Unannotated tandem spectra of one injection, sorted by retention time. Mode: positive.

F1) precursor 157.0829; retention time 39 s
78.994	11
106.986	8
116.976	8
125.002	7
128.021	7
134.990	9
139.981	6
141.078	5
152.983	8
157.084	100

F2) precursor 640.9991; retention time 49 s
292.994	42
307.107	46
307.929	47
309.023	69
331.220	41
367.902	44
380.987	49
388.095	39
388.480	44
403.920	47
433.464	39
465.019	51
470.467	54
482.023	56
490.735	39
526.374	44
551.020	46
555.943	42
563.903	44
564.531	100
602.027	49
619.152	39

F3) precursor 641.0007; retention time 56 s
217.034	48
228.971	84
329.962	48
366.885	42
406.889	42
426.941	56
429.932	46
443.936	42
448.973	48
451.124	54
456.350	44
490.402	58
494.954	50
530.944	58
536.383	44
542.097	80
556.241	46
582.008	76
597.952	46
602.047	44
616.115	48
641.005	100

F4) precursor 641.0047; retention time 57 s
108.057	49
152.950	44
247.929	53
300.116	40
337.691	47
359.137	36
387.939	36
396.112	64
430.025	100
436.076	56
440.055	36
452.989	62
461.911	40
477.553	45
478.846	60
478.883	36
479.004	58
498.906	65
518.987	42
530.950	36
565.323	40
602.010	87

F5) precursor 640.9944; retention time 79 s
187.103	40
192.029	33
203.936	37
245.069	35
266.860	44
288.919	35
292.968	47
320.057	32
334.836	37
339.214	88
342.983	65
350.411	60
368.974	32
382.916	46
476.401	39
482.559	60
512.439	70
533.113	44
568.369	35
581.199	46
602.030	100
623.020	39

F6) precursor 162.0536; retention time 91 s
82.071	7
98.972	5
115.999	4
116.052	8
134.043	4
134.059	9
144.046	13
154.057	5
155.900	4
162.055	100

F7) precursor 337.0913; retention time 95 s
86.102	21
162.053	25
172.007	22
174.030	25
174.900	17
202.017	21
208.062	30
213.983	21
219.988	19
220.023	18
229.127	14
254.033	47
256.050	32
264.015	47
282.023	100
290.903	19
300.036	44
306.991	22
308.898	17
315.957	15
321.209	14

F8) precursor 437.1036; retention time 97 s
155.079	10
183.003	9
208.059	7
216.085	12
230.042	100
231.019	8
231.049	26
233.745	7
242.030	9
246.002	10
248.058	7
282.016	7
283.034	7
305.016	8
316.812	10
336.830	7
338.067	12
355.995	11
357.230	7
367.071	8
386.236	7
411.076	17

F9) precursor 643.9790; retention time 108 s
208.114	24
224.895	29
254.988	22
312.192	22
385.087	28
410.188	29
419.942	22
445.144	37
461.452	26
466.989	24
470.823	26
473.506	23
514.279	29
528.053	32
554.799	27
555.965	34
568.439	23
602.029	100
640.356	30
641.001	39
641.169	34
641.503	84

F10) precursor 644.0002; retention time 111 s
290.999	31
358.802	36
375.955	46
393.976	26
409.134	30
473.468	32
504.818	28
506.169	29
511.097	26
541.792	41
546.903	44
549.009	34
553.995	46
562.017	43
570.599	42
580.091	44
599.983	47
602.024	59
603.025	28
609.198	38
640.992	100
641.269	37

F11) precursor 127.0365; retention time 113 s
84.941	13
84.957	51
90.946	8
110.061	8
120.981	6
125.071	5
127.040	100

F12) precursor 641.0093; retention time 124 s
140.066	72
188.113	61
225.965	56
232.933	58
246.928	72
263.053	58
329.208	81
331.240	53
344.905	64
429.929	100
447.871	56
460.536	61
513.969	89
514.850	78
523.448	78
532.445	69
540.022	61
555.156	75
575.431	64
580.860	58
609.341	56
611.184	61

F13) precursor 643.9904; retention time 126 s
199.034	30
240.097	36
280.072	35
287.948	42
311.156	31
364.000	28
386.393	29
436.408	30
454.304	36
454.838	37
508.961	37
514.542	28
521.881	39
544.570	35
557.911	38
585.875	29
603.026	35
622.028	42
631.887	30
641.003	100
641.505	54
642.202	30

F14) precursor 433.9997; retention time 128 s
98.058	7
111.037	6
138.087	8
195.009	8
201.018	6
216.081	6
221.061	6
229.044	7
237.139	7
241.950	8
247.996	6
271.035	9
306.084	9
315.107	8
324.047	7
331.188	9
331.223	6
341.044	10
400.925	9
404.082	9
418.216	8
433.998	100

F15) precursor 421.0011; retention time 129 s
145.053	6
149.023	6
175.069	6
176.987	7
186.126	7
200.986	9
211.065	6
221.019	13
224.074	7
238.038	6
238.984	18
253.122	6
266.036	14
306.017	6
310.113	6
318.999	6
328.962	6
418.744	10
418.939	6
419.007	94
419.240	9
421.001	100

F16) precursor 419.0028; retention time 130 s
127.039	18
165.015	7
177.015	7
201.005	12
203.020	7
219.021	10
221.015	11
234.258	7
237.989	7
238.984	16
239.032	7
240.980	13
245.984	8
273.073	8
295.096	8
309.000	11
317.000	14
319.025	7
322.073	6
326.994	7
327.979	13
419.004	100

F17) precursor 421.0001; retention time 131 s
100.988	9
221.020	15
223.019	20
236.986	7
238.034	7
240.983	23
256.995	8
260.022	11
266.024	10
266.057	9
279.090	9
280.959	11
291.037	10
321.217	9
323.263	8
381.011	8
392.711	11
399.978	9
412.151	11
418.797	10
419.003	100
420.999	79

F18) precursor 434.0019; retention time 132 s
149.050	5
184.993	9
185.060	6
187.140	5
225.008	4
254.997	5
282.198	6
311.263	5
318.115	6
326.997	5
336.946	5
338.872	6
351.134	5
353.037	24
354.041	8
365.059	7
376.070	6
386.029	5
391.966	5
418.191	5
432.188	6
434.001	100

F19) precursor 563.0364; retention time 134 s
136.077	4
204.079	4
271.034	5
280.074	4
286.079	7
291.094	3
293.014	100
294.020	16
295.010	15
309.765	4
311.018	7
327.046	5
338.931	3
350.142	4
363.006	7
363.047	5
363.999	4
377.007	4
427.168	4
458.699	5
472.164	4
510.103	4

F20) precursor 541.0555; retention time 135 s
109.050	5
116.027	5
145.023	6
156.011	70
169.136	6
192.994	5
221.033	6
271.031	100
272.034	9
273.012	7
273.041	7
298.095	5
318.157	6
343.812	5
369.882	5
386.022	5
398.213	6
416.146	6
425.203	7
427.942	6
476.823	7
506.921	5

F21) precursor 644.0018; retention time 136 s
214.048	70
299.362	100
329.949	60
344.992	81
349.825	56
369.007	65
393.970	72
449.946	91
465.558	60
466.898	84
482.111	58
504.304	74
513.572	65
519.068	81
550.291	70
561.848	58
590.145	79
601.872	67
602.025	86
640.942	63
641.011	67
641.440	63

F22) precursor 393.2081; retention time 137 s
111.046	4
129.033	4
129.065	4
165.072	4
172.998	4
197.084	4
204.084	7
216.087	28
218.104	7
221.026	6
240.087	10
258.100	5
274.122	6
300.107	15
326.990	4
339.040	4
341.261	5
360.010	4
360.157	5
362.013	4
391.182	5
393.209	100

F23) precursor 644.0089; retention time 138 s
169.116	10
247.052	9
260.957	8
340.972	9
389.946	8
400.087	8
405.925	10
426.992	10
427.963	13
448.166	10
455.986	12
459.802	9
462.900	10
472.297	10
491.471	8
547.535	9
553.061	9
583.016	8
595.242	8
595.671	10
640.972	19
644.010	100

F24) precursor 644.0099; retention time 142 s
201.054	4
337.272	7
351.289	4
354.050	4
356.861	5
363.119	4
372.351	6
373.951	5
387.183	6
387.904	6
397.082	5
402.421	4
435.056	4
457.993	5
458.517	5
463.129	5
524.119	5
560.273	5
579.348	4
590.223	6
640.999	12
644.011	100

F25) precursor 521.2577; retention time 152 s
96.049	8
177.001	9
205.120	8
210.151	8
217.077	8
263.142	18
271.068	10
277.972	8
302.143	13
317.985	12
320.982	8
351.166	8
360.980	11
372.109	8
415.227	8
418.758	9
434.913	9
443.282	8
473.869	9
485.012	9
487.361	8
521.255	100

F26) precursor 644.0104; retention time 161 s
179.000	6
195.094	8
275.145	6
293.947	7
352.950	6
365.412	8
410.062	6
416.948	6
445.124	7
472.502	6
473.658	7
480.107	7
484.072	6
524.768	6
539.399	9
570.930	6
574.125	6
579.063	6
595.007	11
641.017	13
641.507	7
644.008	100

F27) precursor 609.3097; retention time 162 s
167.120	2
171.194	2
219.022	2
267.940	2
293.192	2
318.775	2
324.184	2
411.677	2
413.770	2
423.251	2
428.273	2
431.509	2
443.190	2
456.051	3
460.111	3
476.142	2
520.039	2
532.090	2
582.060	2
595.247	2
604.881	2
609.309	100

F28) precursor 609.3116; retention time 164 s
133.085	7
243.091	6
246.012	8
255.104	8
285.053	7
287.971	8
318.108	8
329.305	8
373.970	10
391.472	7
448.920	8
464.013	7
467.014	9
490.222	8
496.478	14
502.409	9
515.904	7
536.820	7
549.708	7
550.512	8
591.918	7
609.305	100

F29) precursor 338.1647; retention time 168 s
84.080	20
86.050	21
115.039	19
131.006	15
144.084	16
178.081	14
179.961	16
206.929	19
224.774	17
234.114	16
237.054	28
243.875	15
263.074	17
275.145	17
276.854	17
292.066	14
314.134	31
323.100	17
331.222	27
336.172	17
336.241	16
338.164	100

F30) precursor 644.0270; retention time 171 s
213.117	88
259.112	71
307.939	74
366.871	67
367.000	69
386.836	67
413.144	90
430.294	67
430.445	60
437.191	76
447.474	71
459.103	64
490.742	83
523.900	64
562.209	64
567.418	69
574.642	64
579.277	67
626.336	69
627.978	79
641.022	67
642.249	100

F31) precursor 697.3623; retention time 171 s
87.044	4
155.068	3
229.156	3
239.096	4
265.031	3
268.028	3
305.164	3
310.033	3
360.010	3
363.212	3
393.417	3
486.120	3
506.144	4
548.993	3
563.096	3
622.028	4
622.543	3
637.275	3
651.996	3
664.912	3
695.406	4
697.360	100

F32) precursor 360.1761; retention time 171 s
89.059	9
133.085	8
171.019	8
182.025	9
216.033	10
230.176	8
247.934	12
254.007	8
274.986	9
279.953	8
294.973	10
295.093	9
310.906	9
314.142	11
321.023	8
327.289	10
332.218	10
336.164	11
349.691	9
351.917	8
358.083	9
360.178	100

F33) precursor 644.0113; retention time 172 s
146.951	6
155.082	9
177.058	7
196.029	9
238.092	7
301.889	7
397.972	7
399.209	7
403.488	6
485.098	6
496.575	7
506.988	7
510.566	10
537.301	7
559.037	6
571.141	7
582.448	8
588.363	6
607.085	7
617.871	6
641.007	10
644.010	100

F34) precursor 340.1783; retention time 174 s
86.094	7
122.061	6
152.071	8
161.982	8
163.082	8
175.064	7
188.034	8
199.108	7
203.959	6
222.075	6
245.067	9
254.999	7
261.024	7
280.126	9
283.091	7
289.177	6
291.040	7
293.196	6
315.115	7
315.870	8
338.103	47
340.180	100

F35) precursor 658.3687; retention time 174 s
173.129	35
178.938	29
184.939	31
242.083	33
327.123	30
337.109	37
350.084	38
351.899	29
363.139	34
372.158	45
384.450	30
394.018	30
395.068	24
406.978	33
412.917	33
439.014	28
485.487	26
581.459	33
607.417	33
617.389	27
618.645	33
658.367	100

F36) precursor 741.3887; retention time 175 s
133.086	3
199.967	3
261.105	3
326.946	2
334.015	2
369.680	4
386.042	2
430.902	3
464.999	2
467.044	2
491.106	3
537.131	2
584.248	2
589.984	2
596.930	3
622.030	3
637.809	2
644.307	2
657.054	2
702.631	3
737.438	3
741.391	100

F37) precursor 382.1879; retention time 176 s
102.050	4
117.998	8
124.041	5
128.078	4
141.096	5
163.981	4
188.945	5
211.104	6
224.937	6
232.107	6
251.127	9
271.064	5
289.874	6
295.019	6
303.158	5
313.208	6
329.176	6
331.207	12
339.675	5
358.216	6
371.206	6
382.190	100

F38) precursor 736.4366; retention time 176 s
87.045	36
99.041	39
131.072	33
155.065	46
177.110	36
326.865	43
337.171	39
339.038	40
348.010	54
365.956	36
424.103	38
468.875	35
513.949	42
517.531	38
541.027	43
544.270	38
559.545	33
574.201	51
622.019	56
622.168	53
719.389	53
736.437	100

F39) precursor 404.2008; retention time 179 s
89.060	7
133.084	7
139.054	4
183.008	4
195.013	4
198.015	4
220.049	5
298.834	3
304.190	3
330.102	4
333.042	3
350.170	3
352.945	4
356.891	3
362.056	4
367.232	4
382.006	4
393.210	4
396.479	4
401.195	5
401.697	7
404.203	100

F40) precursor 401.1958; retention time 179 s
124.991	51
128.070	51
133.968	53
134.089	68
182.050	51
185.950	53
206.210	62
215.021	74
222.020	58
231.107	53
238.984	55
258.971	51
275.009	60
288.970	68
297.043	62
316.992	58
331.694	68
338.098	87
349.133	57
356.998	100
376.718	75
393.208	58

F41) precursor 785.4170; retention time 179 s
87.046	5
177.104	4
220.113	5
259.145	5
279.995	5
308.905	5
351.911	6
410.909	5
500.919	5
526.128	7
528.056	5
580.241	4
591.273	5
621.997	5
635.152	6
654.057	6
655.603	5
657.286	5
681.154	6
693.942	5
730.501	5
785.416	100

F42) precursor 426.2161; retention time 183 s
80.948	7
87.045	7
89.059	17
133.086	10
167.075	6
252.124	6
254.816	6
254.941	7
285.165	6
303.169	7
304.176	8
314.286	6
340.672	11
343.048	9
368.031	7
384.967	7
396.693	7
400.474	7
423.701	7
423.736	7
424.210	10
426.219	100

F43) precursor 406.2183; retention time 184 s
87.047	12
89.059	13
90.066	8
118.000	7
132.825	7
144.064	10
155.001	7
164.984	8
247.035	8
248.920	9
277.148	9
280.107	8
281.923	12
296.893	9
330.116	10
339.221	25
340.219	7
353.189	10
357.141	8
403.035	7
404.197	14
406.222	100

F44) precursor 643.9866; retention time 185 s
108.060	53
110.071	47
156.081	42
303.929	76
313.838	44
337.106	47
364.881	46
382.153	46
385.969	53
419.995	83
426.011	100
434.043	56
505.856	51
514.481	59
519.951	61
554.535	61
601.954	86
603.032	47
609.194	47
615.464	54
641.010	66
641.237	46

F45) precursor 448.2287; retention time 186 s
133.088	4
147.048	4
201.080	4
207.043	4
216.107	4
239.153	4
274.132	5
281.160	4
286.161	5
305.163	10
327.056	5
340.176	4
341.244	6
342.977	4
355.992	6
382.955	4
395.913	4
411.734	4
435.217	4
438.159	5
445.913	4
448.228	100

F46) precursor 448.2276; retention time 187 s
99.987	12
160.948	9
165.072	9
166.065	13
193.040	9
195.086	7
213.960	8
250.137	7
262.144	10
285.005	9
318.165	9
330.109	8
336.229	12
340.977	8
369.708	8
370.984	12
391.147	10
407.045	9
427.976	9
439.694	10
445.706	17
448.225	100

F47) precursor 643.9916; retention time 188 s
125.078	43
183.071	40
268.139	40
292.127	40
327.153	49
337.109	68
356.057	39
402.810	44
422.062	53
455.375	41
481.968	49
499.970	45
503.103	60
507.316	43
590.493	48
591.786	39
593.173	41
602.029	39
606.593	39
622.035	55
627.197	39
641.008	100

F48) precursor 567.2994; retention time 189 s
89.061	8
149.094	5
177.120	5
239.153	9
261.132	9
305.147	5
317.090	5
349.411	8
372.251	7
397.420	5
422.717	6
465.564	6
470.133	5
495.102	5
508.783	5
556.317	10
556.792	7
557.804	5
564.297	28
564.795	18
565.305	7
567.298	100

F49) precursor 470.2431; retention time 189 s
89.058	13
129.102	7
134.008	8
180.106	17
230.112	7
232.173	12
238.108	8
252.112	7
303.811	7
334.942	7
362.667	9
385.049	8
386.160	8
415.096	10
422.237	8
426.741	8
433.943	8
467.082	7
467.223	8
467.731	11
467.778	14
470.240	100

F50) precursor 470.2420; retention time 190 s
132.101	6
133.083	8
156.077	4
165.089	5
180.103	11
181.088	5
240.100	6
288.926	5
323.831	5
345.154	8
348.030	7
388.217	5
407.210	5
409.071	5
446.221	5
450.315	5
451.179	6
459.265	6
467.232	18
467.735	5
468.235	7
470.242	100

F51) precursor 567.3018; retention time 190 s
87.039	10
89.061	18
107.066	10
153.053	10
177.114	22
258.078	11
279.177	9
355.195	10
371.746	13
393.235	10
410.020	11
418.035	13
434.945	12
447.010	11
451.211	13
452.015	12
503.050	10
516.133	12
564.297	32
564.802	12
565.385	10
567.297	100

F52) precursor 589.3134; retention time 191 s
80.955	4
84.083	4
89.060	7
133.084	10
217.103	6
224.079	4
274.135	5
320.188	4
362.937	4
397.048	5
512.182	4
518.003	4
528.899	4
529.217	5
537.976	4
578.321	14
579.321	6
586.304	30
586.761	6
586.808	12
587.306	9
589.309	100

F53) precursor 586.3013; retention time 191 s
89.060	32
133.082	43
176.106	17
177.112	24
179.108	30
199.107	18
233.150	18
241.105	20
276.115	22
285.945	17
287.105	19
332.088	19
343.121	18
343.163	23
466.352	21
506.139	22
537.229	18
542.266	22
556.826	19
574.230	19
578.312	25
586.303	100

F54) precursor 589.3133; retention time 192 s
89.057	13
107.048	4
133.083	5
178.098	4
200.104	5
274.327	4
299.080	6
305.156	8
326.171	5
343.170	5
365.011	5
415.942	6
474.043	5
522.046	7
542.149	4
557.259	5
578.322	5
586.305	21
586.804	29
587.233	7
587.311	15
589.318	100

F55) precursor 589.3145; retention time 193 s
89.057	13
133.079	13
219.081	10
250.151	10
252.010	8
277.150	8
294.169	8
316.176	8
333.738	9
343.167	10
415.244	10
505.333	8
521.136	9
522.074	9
542.506	9
545.323	8
568.225	8
578.336	13
586.039	14
586.307	23
586.812	8
589.315	100

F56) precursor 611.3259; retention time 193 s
89.058	9
133.088	3
210.124	3
239.145	4
284.126	3
305.160	6
317.060	3
343.161	4
411.130	4
459.745	3
481.247	5
482.260	4
484.189	3
499.494	3
522.655	3
523.212	4
600.333	7
607.327	4
608.319	37
608.827	15
609.332	13
611.328	100

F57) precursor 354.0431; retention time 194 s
125.095	6
136.926	7
161.081	7
169.134	6
237.162	8
237.869	9
240.039	7
245.898	8
247.981	9
267.152	7
272.063	26
273.077	20
274.141	6
290.080	9
293.065	8
304.057	9
308.035	7
325.095	6
332.226	6
332.982	8
333.155	6
354.042	100

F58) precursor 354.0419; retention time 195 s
97.101	5
107.062	5
195.061	6
204.083	7
216.075	6
224.941	5
230.929	7
237.145	6
243.065	6
245.056	9
248.187	5
249.097	5
261.934	5
272.071	8
273.082	10
274.090	9
290.078	5
298.052	5
329.932	5
333.009	9
337.671	5
354.045	100

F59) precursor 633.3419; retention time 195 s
87.042	6
89.057	5
107.071	5
177.110	8
181.100	4
235.081	5
295.074	4
343.167	23
349.184	6
351.217	8
393.221	4
419.204	4
445.848	4
481.262	5
610.669	8
617.283	5
622.344	11
629.867	5
630.333	30
630.850	18
631.339	5
633.342	100

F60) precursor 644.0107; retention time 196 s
123.045	8
133.092	9
134.117	9
181.104	8
195.087	7
208.047	7
287.160	7
295.925	9
307.125	7
337.207	10
375.201	8
394.089	8
447.509	13
450.014	8
485.462	9
521.255	9
558.006	9
567.299	7
581.265	9
602.031	12
623.069	10
644.006	100

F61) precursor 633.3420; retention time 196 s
133.087	26
200.109	11
217.111	8
257.099	8
343.154	14
345.162	9
348.207	8
393.211	7
429.242	8
431.856	8
472.017	11
497.370	9
502.106	9
519.036	9
589.918	8
612.366	8
621.512	7
630.335	66
630.828	18
631.350	15
631.825	8
633.344	100

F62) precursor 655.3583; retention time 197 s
89.059	11
133.086	27
142.125	7
222.141	7
336.052	8
337.104	11
349.188	7
393.205	8
398.175	8
429.175	6
599.731	6
644.365	7
645.366	18
652.252	6
652.347	39
652.696	11
652.783	7
652.847	17
653.273	8
653.370	10
653.851	12
655.351	100

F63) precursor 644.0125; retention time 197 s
177.108	10
211.019	7
309.964	7
372.108	8
393.209	12
419.142	8
425.972	7
433.205	7
441.423	10
458.073	8
483.017	7
492.204	9
516.688	8
525.720	8
544.835	9
561.614	7
576.128	8
582.924	7
589.356	7
602.025	11
641.008	7
644.012	100

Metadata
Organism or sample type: Homo sapiens
Instrument: impact
Preparation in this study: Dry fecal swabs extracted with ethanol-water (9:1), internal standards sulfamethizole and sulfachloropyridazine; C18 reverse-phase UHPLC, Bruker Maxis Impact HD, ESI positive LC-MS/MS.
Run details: time: day 24; extract: ethanol-water (9:1); clinical group: healthy; material: feces; method: C18 reverse phase, ESI positive, Maxis Impact HD
Dataset: Malawi Legume Study
